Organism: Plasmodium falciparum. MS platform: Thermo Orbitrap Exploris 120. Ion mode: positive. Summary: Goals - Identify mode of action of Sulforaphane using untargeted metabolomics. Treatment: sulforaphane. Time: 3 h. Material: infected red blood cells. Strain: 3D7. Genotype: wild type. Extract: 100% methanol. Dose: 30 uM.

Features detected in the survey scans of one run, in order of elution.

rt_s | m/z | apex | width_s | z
828 | 716.559 | 3.5e5 | 6 | -
828 | 352.755 | 3.0e5 | 15 | -
828 | 340.242 | 3.0e5 | 21 | -
828 | 340.774 | 2.8e5 | 13 | -
828 | 472.376 | 2.6e5 | 42 | -
828 | 343.307 | 2.4e5 | 43 | -
829 | 395.215 | 1.3e6 | 38 | 1
830 | 621.384 | 3.4e5 | 33 | -
830 | 227.169 | 3.4e5 | 24 | -
830 | 679.549 | 3.0e5 | 12 | -
831 | 779.610 | 4.2e5 | 16 | -
831 | 276.728 | 3.4e5 | 17 | -
831 | 265.886 | 2.4e5 | 7 | -
832 | 778.610 | 4.8e5 | 5 | -
832 | 627.433 | 3.6e5 | 46 | 1
832 | 348.773 | 2.6e5 | 17 | -
832 | 114.066 | 2.4e5 | 56 | -
833 | 209.165 | 5.5e5 | 63 | -
833 | 778.336 | 3.5e5 | 12 | -
833 | 778.427 | 2.9e5 | 6 | -
834 | 341.764 | 1.5e6 | 38 | -
834 | 471.374 | 1.1e6 | 109 | -
834 | 112.087 | 6.7e5 | 121 | -
834 | 340.246 | 6.7e5 | 17 | -
834 | 340.270 | 5.7e5 | 33 | 2
834 | 270.885 | 5.1e5 | 9 | -
834 | 713.475 | 4.7e5 | 16 | -
834 | 360.256 | 4.7e5 | 27 | -
834 | 310.877 | 4.4e5 | 15 | -
835 | 144.982 | 1.8e6 | 61 | -
835 | 227.677 | 8.6e5 | 41 | -
835 | 146.980 | 7.8e5 | 53 | -
835 | 276.196 | 7.7e5 | 45 | -
835 | 713.308 | 5.3e5 | 15 | -
835 | 162.149 | 5.1e5 | 67 | -
835 | 376.849 | 3.2e5 | 10 | -
835 | 279.093 | 3.1e5 | 41 | -
835 | 716.475 | 2.9e5 | 11 | -
835 | 433.310 | 2.7e5 | 30 | -
835 | 259.165 | 2.4e5 | 40 | -
835 | 299.220 | 2.3e5 | 41 | -
836 | 204.913 | 5.9e5 | 12 | -
836 | 778.245 | 5.6e5 | 9 | 1
836 | 412.797 | 3.3e5 | 27 | -
836 | 142.939 | 2.8e5 | 7 | -
837 | 103.123 | 2.8e5 | 19 | -
838 | 453.323 | 7.9e5 | 57 | -
838 | 340.246 | 7.8e5 | 15 | 2
838 | 779.428 | 5.8e5 | 15 | -
838 | 713.642 | 5.7e5 | 11 | -
838 | 462.851 | 5.3e5 | 33 | -
838 | 725.573 | 4.8e5 | 22 | -
838 | 453.370 | 4.4e5 | 36 | -
838 | 340.277 | 4.4e5 | 24 | -
838 | 679.473 | 3.9e5 | 93 | -
838 | 164.920 | 3.6e5 | 13 | -
838 | 227.168 | 3.5e5 | 30 | -
838 | 616.177 | 3.3e5 | 36 | -
838 | 626.234 | 2.4e5 | 80 | -
839 | 75.502 | 2.2e6 | 27 | -
839 | 206.653 | 1.4e6 | 10 | -
839 | 714.727 | 1.2e6 | 8 | -
839 | 714.643 | 1.0e6 | 11 | 3
839 | 471.354 | 9.8e5 | 106 | -
839 | 714.810 | 9.4e5 | 13 | -
839 | 713.558 | 9.3e5 | 8 | -
839 | 714.893 | 8.3e5 | 6 | -
839 | 89.107 | 7.6e5 | 28 | -
839 | 290.884 | 4.5e5 | 10 | -
839 | 456.353 | 4.0e5 | 55 | -
839 | 228.173 | 3.5e5 | 51 | -
839 | 779.336 | 3.2e5 | 11 | -
839 | 705.223 | 3.1e5 | 8 | -
839 | 326.851 | 2.2e5 | 6 | -
840 | 340.273 | 8.2e5 | 40 | -
840 | 272.233 | 5.7e5 | 33 | -
840 | 659.671 | 3.9e5 | 15 | -
840 | 857.570 | 3.1e5 | 11 | -
840 | 180.894 | 2.8e5 | 9 | -
840 | 778.155 | 2.8e5 | 13 | -
840 | 857.269 | 2.6e5 | 26 | -
840 | 757.301 | 2.3e5 | 7 | -
840 | 286.859 | 2.3e5 | 6 | -
840 | 349.767 | 7.9e5 | 36 | 2
840 | 398.325 | 5.9e5 | 35 | 2
840 | 229.182 | 3.3e5 | 30 | -
840 | 952.410 | 3.2e5 | 11 | -
840 | 184.920 | 2.9e5 | 9 | -
840 | 715.060 | 2.8e5 | 17 | -
840 | 220.887 | 2.4e5 | 8 | -
841 | 714.559 | 9.5e5 | 13 | -
841 | 779.701 | 5.1e5 | 19 | -
841 | 250.892 | 4.4e5 | 12 | -
841 | 697.523 | 3.3e5 | 96 | -
841 | 779.883 | 3.3e5 | 10 | -
841 | 469.339 | 2.8e5 | 29 | -
841 | 198.149 | 2.2e5 | 45 | -
842 | 285.241 | 2.2e6 | 95 | -
842 | 89.071 | 1.4e6 | 51 | -
842 | 244.202 | 5.6e5 | 54 | -
842 | 713.726 | 4.4e5 | 17 | -
842 | 659.748 | 2.4e5 | 4 | -
842 | 265.886 | 2.3e5 | 20 | -
843 | 724.570 | 1.1e6 | 23 | -
843 | 432.307 | 1.0e6 | 32 | -
843 | 499.405 | 7.7e5 | 33 | -
843 | 144.927 | 6.1e5 | 10 | -
843 | 454.848 | 3.4e5 | 29 | -
843 | 215.175 | 2.9e5 | 49 | -
843 | 475.873 | 2.5e5 | 22 | -
843 | 327.682 | 2.5e5 | 23 | -
844 | 418.291 | 6.1e5 | 19 | 1
844 | 779.518 | 6.0e5 | 5 | -
844 | 266.866 | 5.3e5 | 9 | -
844 | 779.792 | 4.7e5 | 12 | -
844 | 348.257 | 3.6e5 | 36 | -
844 | 340.775 | 3.1e5 | 23 | -
844 | 483.313 | 3.1e5 | 12 | 2
844 | 331.254 | 2.9e5 | 17 | -
844 | 306.858 | 2.5e5 | 7 | -
845 | 206.654 | 1.2e6 | 7 | -
845 | 714.393 | 2.8e5 | 13 | -
846 | 349.265 | 1.5e6 | 41 | -
846 | 171.113 | 1.3e6 | 52 | -
846 | 696.539 | 1.1e6 | 99 | 1
846 | 307.212 | 3.2e5 | 23 | -
846 | 308.091 | 3.2e5 | 41 | -
846 | 526.372 | 3.2e5 | 16 | -
846 | 200.894 | 3.0e5 | 7 | -
846 | 322.832 | 2.9e5 | 6 | -
846 | 857.168 | 2.6e5 | 11 | -
847 | 184.073 | 1.1e6 | 43 | -
847 | 160.901 | 9.0e5 | 12 | -
847 | 402.268 | 8.3e5 | 56 | 1
847 | 453.360 | 7.1e5 | 42 | 1
847 | 285.743 | 7.1e5 | 42 | -
847 | 222.112 | 5.7e5 | 125 | -
847 | 78.956 | 3.8e5 | 18 | -
847 | 413.790 | 3.7e5 | 29 | -
847 | 340.748 | 2.8e5 | 25 | -
847 | 356.254 | 2.7e5 | 33 | -
848 | 156.077 | 5.6e5 | 40 | -
848 | 282.840 | 5.1e5 | 8 | -
848 | 340.241 | 3.7e5 | 15 | -
848 | 453.316 | 2.7e5 | 38 | -
848 | 369.239 | 2.3e5 | 25 | -
849 | 371.265 | 4.1e5 | 55 | -
849 | 216.868 | 3.3e5 | 10 | -
849 | 472.357 | 2.6e5 | 38 | -
850 | 75.613 | 9.1e5 | 92 | -
850 | 298.814 | 7.3e5 | 11 | -
850 | 682.521 | 7.1e5 | 90 | -
850 | 462.349 | 6.6e5 | 46 | -
850 | 227.168 | 3.5e5 | 12 | -
850 | 338.806 | 2.4e5 | 6 | -
851 | 713.642 | 2.9e5 | 10 | -
851 | 713.391 | 2.8e5 | 4 | -
852 | 354.780 | 2.8e5 | 13 | -
854 | 74.096 | 2.1e6 | 72 | -
854 | 88.076 | 1.2e6 | 50 | -
854 | 472.823 | 7.1e5 | 39 | 2
854 | 194.118 | 6.8e5 | 127 | -
854 | 340.247 | 6.5e5 | 28 | 2
854 | 178.144 | 5.3e5 | 261 | -
854 | 227.168 | 2.9e5 | 11 | -
854 | 368.243 | 2.9e5 | 22 | -
856 | 360.236 | 2.8e5 | 21 | 2
857 | 359.739 | 1.9e6 | 38 | 1
858 | 178.873 | 1.6e6 | 7 | -
858 | 472.321 | 1.2e6 | 38 | -
858 | 252.049 | 2.7e5 | 6 | -
858 | 481.327 | 2.3e5 | 21 | -
859 | 679.550 | 2.7e5 | 26 | -
860 | 360.241 | 4.2e5 | 7 | -
861 | 640.699 | 2.8e5 | 35 | -
862 | 370.754 | 5.7e5 | 35 | -
862 | 252.049 | 3.0e5 | 22 | -
862 | 778.612 | 2.7e5 | 29 | -
863 | 132.121 | 1.8e6 | 16 | -
864 | 476.744 | 4.5e5 | 34 | -
864 | 326.049 | 1.1e6 | 30 | -
864 | 414.744 | 4.7e5 | 35 | -
864 | 276.832 | 3.2e5 | 21 | -
864 | 432.267 | 2.4e5 | 22 | -
864 | 878.567 | 2.3e5 | 21 | -
865 | 96.928 | 1.6e6 | 10 | -
865 | 79.719 | 9.4e5 | 34 | -
865 | 491.801 | 7.7e5 | 30 | -
865 | 439.221 | 5.8e5 | 26 | 1
865 | 493.307 | 5.5e5 | 29 | -
866 | 720.469 | 5.9e5 | 31 | 1
866 | 494.301 | 4.4e5 | 28 | -
866 | 514.700 | 2.4e5 | 35 | -
867 | 88.076 | 1.2e6 | 67 | -
867 | 232.842 | 9.7e5 | 26 | -
867 | 316.786 | 6.5e5 | 30 | -
867 | 376.788 | 4.7e5 | 27 | -
867 | 79.831 | 3.6e5 | 30 | -
867 | 266.658 | 3.1e5 | 9 | -
867 | 776.613 | 2.9e5 | 29 | -
868 | 314.788 | 1.8e6 | 35 | -
868 | 234.840 | 2.6e5 | 26 | -
869 | 96.928 | 1.5e6 | 12 | -
870 | 411.189 | 1.8e6 | 42 | 1
870 | 719.471 | 1.8e6 | 33 | -
870 | 75.502 | 1.6e6 | 5 | -
870 | 493.297 | 1.6e6 | 29 | -
870 | 72.081 | 1.5e6 | 16 | -
870 | 651.373 | 4.3e5 | 34 | -
870 | 853.968 | 2.9e5 | 22 | -
870 | 427.203 | 2.7e5 | 24 | -
870 | 372.752 | 2.6e5 | 32 | -
871 | 243.981 | 4.9e5 | 38 | -
871 | 676.657 | 4.2e5 | 31 | -
871 | 416.742 | 2.5e5 | 31 | -
872 | 214.647 | 5.0e5 | 9 | -
872 | 576.700 | 3.6e5 | 31 | -
874 | 637.357 | 4.2e5 | 44 | -
874 | 853.843 | 2.3e5 | 6 | -
874 | 205.155 | 2.3e5 | 19 | -
876 | 229.652 | 2.4e5 | 10 | -
877 | 75.502 | 1.7e6 | 7 | -
877 | 638.701 | 4.8e5 | 35 | -
877 | 179.630 | 3.2e5 | 3 | -
878 | 225.132 | 3.8e5 | 118 | -
878 | 678.655 | 2.9e5 | 32 | -
880 | 146.165 | 7.1e5 | 72 | -
880 | 243.158 | 2.9e5 | 9 | -
881 | 976.526 | 2.5e5 | 4 | -
882 | 180.105 | 2.9e5 | 20 | -
883 | 185.128 | 1.7e6 | 9 | 2
883 | 340.271 | 3.3e5 | 17 | 2
885 | 358.247 | 2.3e5 | 9 | -
885 | 180.105 | 3.4e5 | 4 | -
886 | 340.249 | 3.3e5 | 9 | -
887 | 229.182 | 2.3e5 | 12 | -
888 | 72.044 | 5.3e5 | 18 | -
888 | 232.040 | 2.6e5 | 23 | -
888 | 207.639 | 2.3e5 | 11 | -
891 | 75.502 | 1.7e6 | 24 | -
891 | 309.166 | 6.3e5 | 25 | -
891 | 298.814 | 3.8e5 | 17 | -
891 | 679.550 | 2.5e5 | 40 | -
892 | 351.251 | 1.8e6 | 21 | 2
892 | 227.169 | 2.4e5 | 5 | -
893 | 74.096 | 2.2e6 | 6 | -
893 | 72.044 | 8.3e5 | 5 | -
894 | 118.123 | 1.8e6 | 13 | -
894 | 247.658 | 2.5e5 | 11 | -
896 | 340.273 | 4.1e5 | 21 | -
896 | 229.182 | 2.5e5 | 38 | -
896 | 89.071 | 2.4e6 | 4 | -
896 | 180.105 | 4.1e5 | 21 | -
896 | 227.183 | 2.9e5 | 54 | -
897 | 189.160 | 1.3e6 | 3 | -
897 | 128.071 | 6.0e5 | 80 | -
897 | 188.176 | 4.1e5 | 84 | -
897 | 461.139 | 3.2e5 | 9 | -
897 | 227.168 | 2.8e5 | 50 | -
898 | 118.123 | 1.7e6 | 17 | -
900 | 175.144 | 2.2e6 | 9 | 1
900 | 725.573 | 6.4e5 | 45 | -
901 | 72.081 | 2.4e6 | 49 | 1
901 | 74.096 | 2.3e6 | 13 | -
901 | 89.107 | 8.5e5 | 37 | -
901 | 72.044 | 8.4e5 | 10 | -
902 | 475.873 | 2.7e5 | 16 | 2
903 | 252.163 | 1.2e6 | 9 | 2
903 | 298.187 | 1.1e6 | 10 | 1
903 | 412.797 | 3.4e5 | 16 | -
903 | 189.153 | 3.1e5 | 12 | -
903 | 355.223 | 2.8e5 | 44 | -
903 | 227.169 | 2.3e5 | 17 | -
904 | 340.247 | 3.9e5 | 31 | -
905 | 133.133 | 5.9e5 | 159 | -
905 | 123.040 | 3.3e5 | 45 | -
905 | 703.500 | 2.7e5 | 20 | -
906 | 724.570 | 1.5e6 | 43 | -
906 | 130.086 | 7.2e5 | 13 | -
906 | 190.157 | 4.7e5 | 9 | -
906 | 87.092 | 4.3e5 | 60 | -
906 | 167.089 | 3.2e5 | 28 | -
906 | 86.096 | 2.8e5 | 53 | -
906 | 176.128 | 2.3e5 | 64 | -
906 | 372.249 | 5.1e5 | 69 | -
906 | 204.147 | 2.3e5 | 12 | -
907 | 189.155 | 4.4e5 | 5 | -
907 | 136.079 | 3.7e5 | 10 | -
907 | 104.110 | 2.8e5 | 15 | -
908 | 418.291 | 1.4e6 | 39 | -
908 | 389.255 | 4.5e5 | 172 | -
908 | 556.443 | 4.3e5 | 11 | 1
909 | 180.105 | 4.6e5 | 29 | -
910 | 149.128 | 3.5e5 | 107 | -
910 | 105.104 | 3.4e5 | 13 | -
911 | 104.105 | 9.8e5 | 6 | -
911 | 419.295 | 3.6e5 | 39 | -
911 | 227.168 | 3.0e5 | 29 | -
911 | 212.088 | 2.7e5 | 15 | -
912 | 88.112 | 2.5e5 | 19 | -
913 | 337.899 | 1.4e6 | 8 | -
913 | 117.139 | 7.0e5 | 119 | -
913 | 168.086 | 2.4e5 | 40 | -
914 | 104.110 | 6.5e5 | 7 | -
914 | 600.405 | 5.8e5 | 63 | -
914 | 342.854 | 3.0e5 | 9 | -
914 | 340.273 | 2.9e5 | 9 | -
914 | 194.084 | 2.6e5 | 7 | -
914 | 151.096 | 2.4e5 | 48 | -
916 | 167.093 | 3.1e5 | 39 | -
917 | 104.071 | 9.0e5 | 63 | -
917 | 300.265 | 3.8e5 | 26 | -
917 | 598.418 | 2.7e5 | 46 | -
918 | 272.233 | 9.0e5 | 57 | -
919 | 97.991 | 2.9e5 | 51 | -
919 | 227.183 | 2.4e5 | 16 | -
920 | 310.075 | 7.6e5 | 8 | -
920 | 395.215 | 6.3e5 | 20 | 1
920 | 409.231 | 4.0e5 | 4 | -
920 | 249.157 | 2.4e5 | 6 | -
921 | 116.071 | 1.7e6 | 7 | 1
921 | 115.087 | 6.6e5 | 7 | -
921 | 212.089 | 2.3e5 | 18 | -
923 | 460.338 | 2.6e5 | 29 | -
926 | 89.071 | 1.9e6 | 22 | -
926 | 262.888 | 1.2e6 | 11 | -
926 | 514.859 | 7.0e5 | 6 | -
926 | 519.814 | 3.8e5 | 7 | -
926 | 308.091 | 3.3e5 | 11 | -
926 | 274.959 | 3.2e5 | 8 | -
926 | 278.862 | 2.3e5 | 10 | -
927 | 118.086 | 2.4e6 | 5 | -
927 | 123.055 | 1.2e6 | 64 | -
928 | 72.081 | 9.5e5 | 6 | -
928 | 212.089 | 2.3e5 | 17 | -
929 | 284.870 | 4.7e5 | 11 | -
930 | 161.128 | 4.2e5 | 11 | -
930 | 74.096 | 2.2e6 | 5 | -
930 | 75.502 | 6.7e5 | 14 | -
933 | 118.086 | 2.0e6 | 4 | -
936 | 74.096 | 2.2e6 | 7 | -
938 | 164.128 | 2.2e5 | 16 | -
941 | 267.108 | 2.3e5 | 39 | -
942 | 212.090 | 2.7e5 | 9 | -
945 | 148.116 | 2.2e6 | 6 | -
945 | 191.077 | 3.0e5 | 14 | -
946 | 189.135 | 5.1e5 | 15 | -
946 | 129.102 | 4.7e5 | 14 | -
946 | 293.218 | 3.7e5 | 9 | 1
947 | 434.199 | 1.2e6 | 12 | -
947 | 169.095 | 4.5e5 | 12 | -
948 | 315.188 | 2.9e5 | 12 | -
949 | 84.081 | 2.0e6 | 13 | 1
949 | 212.089 | 2.4e5 | 24 | -
950 | 118.086 | 1.8e6 | 7 | -
950 | 102.091 | 2.7e5 | 21 | -
951 | 147.110 | 2.4e5 | 7 | -
952 | 423.183 | 2.4e5 | 15 | -
953 | 74.096 | 2.2e6 | 15 | -
953 | 171.113 | 9.9e5 | 5 | -
956 | 89.071 | 1.5e6 | 12 | -
957 | 123.055 | 1.2e6 | 23 | -
957 | 250.051 | 8.1e5 | 38 | -
960 | 171.113 | 1.1e6 | 9 | -
961 | 118.086 | 2.0e6 | 11 | -
963 | 166.089 | 1.9e6 | 8 | -
963 | 72.044 | 5.2e5 | 43 | -
964 | 89.071 | 1.5e6 | 9 | -
964 | 72.081 | 1.2e6 | 35 | -
964 | 88.076 | 8.4e5 | 20 | 1
965 | 118.086 | 1.9e6 | 5 | -
965 | 171.113 | 1.2e6 | 4 | -
968 | 72.081 | 1.3e6 | 6 | -
968 | 128.071 | 6.0e5 | 28 | -
971 | 171.113 | 1.3e6 | 6 | -
971 | 88.076 | 9.2e5 | 7 | -
977 | 118.086 | 2.4e6 | 12 | -
979 | 212.088 | 3.7e5 | 23 | -
984 | 89.071 | 1.5e6 | 23 | -
984 | 418.291 | 1.3e6 | 86 | -
984 | 76.076 | 5.5e5 | 57 | -
985 | 123.055 | 1.5e6 | 31 | -
985 | 88.076 | 1.0e6 | 18 | -
988 | 171.113 | 1.7e6 | 17 | -
989 | 176.122 | 1.7e6 | 4 | -
989 | 72.081 | 1.3e6 | 19 | -
989 | 104.071 | 1.2e6 | 31 | -
989 | 166.089 | 2.0e6 | 16 | -
989 | 102.055 | 7.7e5 | 63 | -
993 | 72.081 | 1.4e6 | 5 | -
993 | 104.071 | 1.2e6 | 12 | -
993 | 128.071 | 7.1e5 | 36 | -
994 | 88.076 | 1.1e6 | 6 | -
994 | 245.186 | 3.3e5 | 124 | -
996 | 102.055 | 8.9e5 | 9 | -
996 | 175.114 | 5.4e5 | 7 | -
997 | 374.237 | 2.1e6 | 158 | 1
998 | 123.055 | 1.6e6 | 14 | -
998 | 178.035 | 7.6e5 | 230 | -
998 | 462.205 | 6.9e5 | 21 | 1
